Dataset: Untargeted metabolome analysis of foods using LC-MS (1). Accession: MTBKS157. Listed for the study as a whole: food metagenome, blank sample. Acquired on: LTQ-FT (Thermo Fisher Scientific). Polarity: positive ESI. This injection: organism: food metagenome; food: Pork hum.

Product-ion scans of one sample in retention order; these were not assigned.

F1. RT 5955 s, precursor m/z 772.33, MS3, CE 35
[631.49,999];[754.17,497]

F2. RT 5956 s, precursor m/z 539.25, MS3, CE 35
[371.30,999];[176.97,287];[301.09,237];[213.22,158];[495.16,122];[256.78,95];[220.63,52];[451.49,50]

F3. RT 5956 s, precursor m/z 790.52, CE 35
[754.37,999];[772.50,905];[632.05,538];[654.62,399];[614.64,308];[491.54,237];[755.01,221];[736.16,149];[613.39,128];[771.09,117];[672.37,115];[632.77,79];[649.33,67]

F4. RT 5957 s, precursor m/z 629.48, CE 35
[611.62,999];[529.50,142];[611.01,131];[515.50,89];[593.56,66];[519.63,64];[513.44,49];[537.70,43]

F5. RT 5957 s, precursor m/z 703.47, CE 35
[685.50,999];[335.36,559];[563.70,465];[589.47,397];[423.35,356];[684.64,312];[351.38,306];[686.54,273];[391.32,258];[353.25,247];[603.54,238];[503.37,222];[409.44,198];[573.49,170];[575.39,170];[619.53,158];[657.51,153];[576.96,152];[590.55,122];[407.47,113];[598.54,107];[436.49,99];[432.08,96];[647.86,93];[397.35,87];[389.01,86];[597.09,83];[617.45,81];[333.28,81];[667.49,79];[545.24,79];[373.17,78];[591.44,76];[572.20,74];[561.69,69];[354.43,68]

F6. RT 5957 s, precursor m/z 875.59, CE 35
[438.29,999];[846.77,331];[321.18,210];[757.50,170];[327.21,164];[355.75,130];[496.99,116];[703.56,97];[284.23,94];[420.43,92];[579.65,84];[743.23,73];[282.12,55];[841.68,55]

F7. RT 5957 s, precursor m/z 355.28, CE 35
[337.22,999];[263.21,402];[245.21,288];[319.39,118];[267.09,57];[265.40,55];[281.30,46];[311.18,41]

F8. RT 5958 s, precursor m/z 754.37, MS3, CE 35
[613.44,999];[736.52,414];[614.07,322];[263.91,175];[491.51,83]

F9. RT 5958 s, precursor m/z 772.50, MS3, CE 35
[631.71,999];[754.33,925];[613.62,209];[761.84,145];[507.90,77];[491.58,41]

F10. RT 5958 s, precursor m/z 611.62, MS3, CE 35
[555.45,999];[357.31,871];[537.50,805];[323.54,624];[519.52,557];[593.68,554];[411.35,509];[389.42,463];[397.50,434];[517.51,388];[501.76,371];[355.71,348];[495.73,286];[499.29,272];[435.32,232];[367.50,231];[317.08,220];[387.30,220];[521.49,171];[393.42,169];[464.01,163];[550.02,163];[337.53,150];[413.21,150];[197.22,139];[453.31,108];[309.42,83];[297.32,82];[383.21,82];[575.87,77];[233.37,60];[512.45,54]

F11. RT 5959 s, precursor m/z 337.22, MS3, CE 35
[263.34,999];[245.19,971];[319.26,415];[219.21,265];[149.00,194];[166.97,186];[247.34,175];[259.48,155];[151.20,148];[265.15,136];[132.99,133];[309.25,118];[185.19,108];[261.47,107];[277.24,107];[275.41,99];[203.49,92];[109.00,87];[146.85,87];[122.89,83];[188.85,83];[173.16,81];[129.04,79];[221.00,65];[301.26,63];[293.52,59];[197.02,56];[119.07,50];[241.41,45];[116.76,44];[201.01,43]

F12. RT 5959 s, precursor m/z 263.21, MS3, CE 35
[245.21,999];[189.31,195];[179.17,69]

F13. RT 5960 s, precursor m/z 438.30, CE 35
[420.30,999];[284.29,275]

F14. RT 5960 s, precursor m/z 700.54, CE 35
[665.35,999];[683.45,903];[261.49,692];[447.50,519];[682.38,454];[407.26,407];[633.58,397];[490.97,368];[389.17,356];[423.57,315];[643.55,284];[573.00,279];[615.33,277];[390.35,276];[509.57,263];[664.25,209];[618.88,209];[337.51,165];[250.96,141];[681.43,115];[653.13,99];[259.30,81]

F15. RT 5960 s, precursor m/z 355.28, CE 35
[337.24,999];[263.16,579];[245.30,207];[281.15,179];[313.45,104];[265.27,84]

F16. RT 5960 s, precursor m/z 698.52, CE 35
[680.50,999];[645.65,428];[679.50,419];[681.54,378];[545.36,287];[613.55,213];[563.39,172];[581.44,164];[666.50,163];[498.75,152];[447.44,149];[562.31,143];[441.01,139];[355.25,137];[511.67,131];[631.44,130];[349.33,121];[517.10,118];[383.19,108];[423.39,106];[521.43,103];[535.42,95];[329.45,95];[649.29,94];[612.42,90];[593.25,90];[663.25,87];[505.54,81];[571.73,79];[339.19,75];[653.89,75];[544.28,73];[523.52,71];[421.13,68];[399.51,59];[359.37,59]

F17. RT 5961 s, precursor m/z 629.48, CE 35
[611.54,999];[593.58,140];[529.51,94];[515.43,81];[491.03,73];[351.71,62];[469.07,60];[355.49,54];[519.50,51];[537.59,46];[321.05,41]

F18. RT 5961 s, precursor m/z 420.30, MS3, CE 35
[266.27,999]

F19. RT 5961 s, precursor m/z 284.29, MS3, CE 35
[266.41,999];[240.55,235];[98.02,49]

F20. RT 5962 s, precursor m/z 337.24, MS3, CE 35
[245.43,999];[319.32,871];[263.24,512];[154.66,368];[163.42,348];[153.11,321];[161.22,305];[279.10,305];[147.04,291];[219.25,288];[175.30,257];[289.80,209];[149.22,200];[144.97,198];[301.25,191];[129.15,92]

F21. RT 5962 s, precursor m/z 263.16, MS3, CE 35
[245.26,999];[150.89,157];[175.25,121];[109.23,89];[165.04,55];[260.04,50];[167.27,47]

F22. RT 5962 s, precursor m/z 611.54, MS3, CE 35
[593.74,999];[555.58,902];[519.68,354];[575.57,319];[247.17,274];[501.49,266];[537.62,254];[377.42,183];[457.57,177];[527.71,141];[471.51,133];[403.17,124];[283.33,121];[483.75,119];[277.33,119];[399.60,115];[345.59,109];[333.42,104];[209.09,95];[343.55,93];[379.44,90];[565.75,86];[469.34,83];[291.41,82];[499.57,76];[497.64,75];[439.26,67];[435.36,63];[443.32,52];[557.56,51];[423.59,51];[309.39,50];[391.59,48];[185.00,44];[331.35,44];[365.39,41]

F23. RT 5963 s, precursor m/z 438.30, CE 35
[420.31,999];[284.38,296];[266.35,55]

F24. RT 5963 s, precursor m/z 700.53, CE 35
[682.48,999];[683.52,757];[405.42,530];[647.54,367];[633.42,318];[601.61,317];[664.32,310];[656.05,293];[389.40,261];[602.54,251];[402.62,248];[350.06,232];[407.38,218];[497.26,206];[587.74,198];[351.97,195];[640.47,179];[636.79,172];[349.24,166];[571.37,165];[573.51,154];[646.84,150];[518.10,143];[445.48,132];[615.11,125];[559.48,121];[547.30,118];[507.06,117];[645.83,116];[586.76,110];[665.41,94];[652.04,92];[334.47,90];[529.46,82];[285.09,82];[617.58,80]

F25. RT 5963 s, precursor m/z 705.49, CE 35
[353.27,999];[409.39,672];[375.21,201];[687.72,153];[591.02,143];[410.40,112];[605.53,108];[352.29,97];[319.26,87];[579.27,85];[561.99,84];[547.40,83];[564.54,73];[565.39,63];[269.34,62];[335.40,60];[577.59,58];[587.49,50];[686.45,46];[688.56,45];[575.61,45];[477.42,43];[548.12,41]

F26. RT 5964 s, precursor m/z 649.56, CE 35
[575.68,999];[631.70,232];[351.31,170];[593.01,166];[369.41,159];[323.11,148];[397.56,73];[365.30,63];[593.69,63];[349.37,51];[311.26,47];[443.46,43]

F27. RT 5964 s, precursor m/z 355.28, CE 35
[337.32,999];[263.23,816];[245.26,286];[281.05,152];[265.28,99];[314.15,87];[313.30,46]

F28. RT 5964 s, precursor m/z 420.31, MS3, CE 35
[266.30,999]

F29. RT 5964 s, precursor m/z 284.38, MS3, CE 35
[266.43,999];[240.21,278];[112.00,151];[110.85,87];[238.52,74];[98.22,65];[228.76,43];[84.28,42]

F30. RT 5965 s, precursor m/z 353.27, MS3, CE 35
[335.45,999];[253.28,152];[194.95,132]

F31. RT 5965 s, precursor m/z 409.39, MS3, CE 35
[353.36,999];[122.13,73]

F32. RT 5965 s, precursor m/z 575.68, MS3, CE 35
[245.08,999];[203.41,742];[165.23,312];[250.90,239];[243.43,196];[322.69,129]

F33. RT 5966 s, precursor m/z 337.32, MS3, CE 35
[263.33,999];[245.36,971];[277.17,345];[319.47,255];[175.08,217];[217.02,94];[261.16,90];[121.17,86];[225.02,68];[259.29,68];[158.93,65];[209.05,59];[293.11,52];[235.52,49];[281.38,49]

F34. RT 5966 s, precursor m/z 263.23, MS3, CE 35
[245.20,999];[149.10,324];[175.14,167];[140.81,139];[195.45,136];[123.07,117];[217.50,93];[165.02,89];[94.97,84];[160.86,62];[146.86,50];[162.72,41]

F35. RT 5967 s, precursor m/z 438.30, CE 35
[420.34,999];[284.32,303];[266.41,42]

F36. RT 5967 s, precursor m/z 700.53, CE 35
[547.42,999];[683.76,851];[347.46,516];[224.03,412];[646.91,409];[429.24,316];[349.38,271];[514.28,262];[588.37,215];[682.06,207];[251.26,203];[647.70,118]

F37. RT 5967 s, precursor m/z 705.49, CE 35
[409.39,999];[353.27,867];[687.54,267];[605.61,153];[335.25,150];[319.42,117];[375.36,109];[414.41,93];[577.35,86];[417.14,86];[579.51,75];[604.54,71];[321.45,68];[337.48,62];[590.63,61];[642.29,57];[578.59,52];[561.57,51];[591.38,50];[643.45,49];[354.34,46]

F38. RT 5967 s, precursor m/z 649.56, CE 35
[575.56,999];[369.34,219];[631.66,217];[351.45,190];[509.50,161];[367.35,116];[258.44,90];[231.09,73];[264.96,48];[420.33,44];[563.40,43]

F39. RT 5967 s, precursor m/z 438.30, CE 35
[420.36,999];[421.29,434];[284.37,274];[285.33,82]

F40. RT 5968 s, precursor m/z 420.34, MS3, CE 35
[266.33,999]
